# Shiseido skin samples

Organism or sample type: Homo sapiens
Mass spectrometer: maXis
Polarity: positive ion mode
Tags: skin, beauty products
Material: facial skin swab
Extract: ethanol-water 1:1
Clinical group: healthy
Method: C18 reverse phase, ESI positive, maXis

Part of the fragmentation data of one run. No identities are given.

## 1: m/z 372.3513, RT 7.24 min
Product m/z, abundance
90.982, 270
116.074, 446
217.043, 388
233.080, 128
296.294, 1000
298.115, 132
306.853, 203
331.209, 95
352.900, 226
370.302, 406

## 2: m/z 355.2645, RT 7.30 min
Product m/z, abundance
145.068, 75
153.063, 75
205.196, 88
222.975, 65
273.849, 66
317.198, 68
331.309, 107
333.881, 90
337.209, 85
355.266, 1000

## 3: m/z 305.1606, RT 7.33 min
Product m/z, abundance
107.072, 97
134.010, 131
195.767, 74
235.918, 120
275.056, 100
281.142, 108
296.921, 100
297.799, 130
303.213, 94
305.158, 1000

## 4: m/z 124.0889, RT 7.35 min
Product m/z, abundance
105.955, 41
106.009, 94
124.088, 1000

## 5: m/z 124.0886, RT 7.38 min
Product m/z, abundance
107.086, 97
124.087, 1000

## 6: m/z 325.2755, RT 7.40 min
Product m/z, abundance
181.159, 586
196.922, 638
209.013, 354
249.136, 905
255.179, 586
257.149, 577
264.030, 1000
306.249, 535
316.175, 690

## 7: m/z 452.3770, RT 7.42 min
Product m/z, abundance
213.161, 497
219.207, 685
261.182, 383
278.083, 537
317.009, 342
399.298, 396
405.218, 678
408.857, 342
433.859, 450
450.304, 1000

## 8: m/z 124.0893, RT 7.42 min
Product m/z, abundance
83.062, 170
124.088, 1000

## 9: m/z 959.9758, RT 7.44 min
Product m/z, abundance
175.985, 704
403.294, 676
433.194, 593
478.830, 769
497.313, 648
812.471, 639
855.450, 1000
923.079, 759
924.986, 657
958.126, 685

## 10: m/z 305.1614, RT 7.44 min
Product m/z, abundance
114.900, 192
116.003, 471
208.239, 192
213.859, 731
263.159, 933
271.925, 1000
275.179, 683
289.168, 971
299.011, 779
303.189, 461

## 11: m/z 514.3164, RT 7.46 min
Product m/z, abundance
204.089, 144
205.040, 137
253.081, 109
289.248, 109
295.860, 128
472.291, 108
488.013, 120
511.354, 256
512.373, 123
514.309, 1000

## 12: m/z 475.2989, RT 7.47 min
Product m/z, abundance
155.071, 406
175.012, 373
251.045, 504
307.110, 1000
341.401, 475
363.171, 627
409.864, 394
419.223, 590
473.344, 705
475.305, 623

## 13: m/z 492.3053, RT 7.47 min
Product m/z, abundance
89.057, 161
123.118, 245
252.090, 195
261.137, 372
308.904, 151
319.927, 186
354.271, 169
386.269, 157
470.028, 153
492.298, 1000

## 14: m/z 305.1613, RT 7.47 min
Product m/z, abundance
221.115, 71
263.035, 47
266.178, 93
303.142, 125
303.298, 44
305.159, 1000

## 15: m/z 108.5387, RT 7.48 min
Product m/z, abundance
83.207, 1000

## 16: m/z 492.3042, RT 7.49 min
Product m/z, abundance
160.047, 522
189.166, 581
265.247, 757
392.816, 581
393.201, 831
400.841, 552
419.235, 537
433.153, 1000
477.300, 640
487.287, 552

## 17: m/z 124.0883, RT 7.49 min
Product m/z, abundance
103.398, 157
124.088, 1000

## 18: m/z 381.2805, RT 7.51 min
Product m/z, abundance
204.084, 133
247.079, 111
308.352, 150
314.202, 32
370.837, 239
371.379, 143
379.193, 116
379.282, 283
381.279, 1000

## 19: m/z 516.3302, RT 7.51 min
Product m/z, abundance
188.125, 211
245.161, 310
265.085, 271
347.179, 211
383.833, 220
411.328, 238
479.404, 226
490.297, 220
514.659, 268
516.329, 1000

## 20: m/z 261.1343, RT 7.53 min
Product m/z, abundance
167.024, 44
176.901, 35
182.890, 25
213.010, 7
220.915, 26
230.933, 32
243.865, 33
243.942, 43
261.132, 1000

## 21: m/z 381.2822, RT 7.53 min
Product m/z, abundance
127.143, 610
229.102, 661
296.902, 704
300.048, 474
335.138, 559
336.198, 576
362.868, 1000
368.792, 687
379.227, 542
379.317, 398

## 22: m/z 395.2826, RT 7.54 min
Product m/z, abundance
155.181, 109
192.978, 52
201.162, 68
223.127, 63
272.864, 69
290.870, 89
335.306, 44
368.904, 69
393.295, 64
395.280, 1000

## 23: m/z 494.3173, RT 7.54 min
Product m/z, abundance
133.083, 284
251.080, 246
256.896, 240
309.282, 284
362.301, 249
413.314, 377
421.237, 284
426.755, 281
475.391, 243
494.316, 1000

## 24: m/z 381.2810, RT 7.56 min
Product m/z, abundance
159.115, 905
332.217, 1000
339.299, 748
359.215, 800
363.328, 853
379.261, 811

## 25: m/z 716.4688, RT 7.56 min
Product m/z, abundance
195.120, 107
220.119, 111
309.287, 118
341.163, 110
353.223, 127
354.299, 109
358.849, 106
521.204, 135
714.002, 134
716.460, 1000

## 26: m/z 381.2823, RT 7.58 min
Product m/z, abundance
85.102, 43
187.025, 49
255.235, 41
265.067, 32
313.205, 58
340.825, 48
361.381, 52
381.277, 1000

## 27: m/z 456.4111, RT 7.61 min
Product m/z, abundance
224.196, 59
245.931, 71
294.861, 83
322.312, 1000
323.324, 184
344.829, 64
380.357, 61
434.656, 61
454.357, 68
456.410, 170

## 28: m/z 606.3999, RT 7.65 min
Product m/z, abundance
199.101, 104
311.298, 82
415.841, 83
463.253, 104
569.016, 84
581.088, 100
602.700, 94
603.246, 109
604.376, 103
606.394, 1000

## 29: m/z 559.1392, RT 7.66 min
Product m/z, abundance
89.059, 762
133.084, 889
166.085, 802
300.066, 944
321.862, 675
394.900, 698
428.876, 1000
515.314, 746
551.386, 786
557.401, 976

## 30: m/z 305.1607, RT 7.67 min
Product m/z, abundance
101.950, 53
162.914, 108
188.115, 58
217.887, 93
247.139, 54
258.907, 41
305.156, 1000
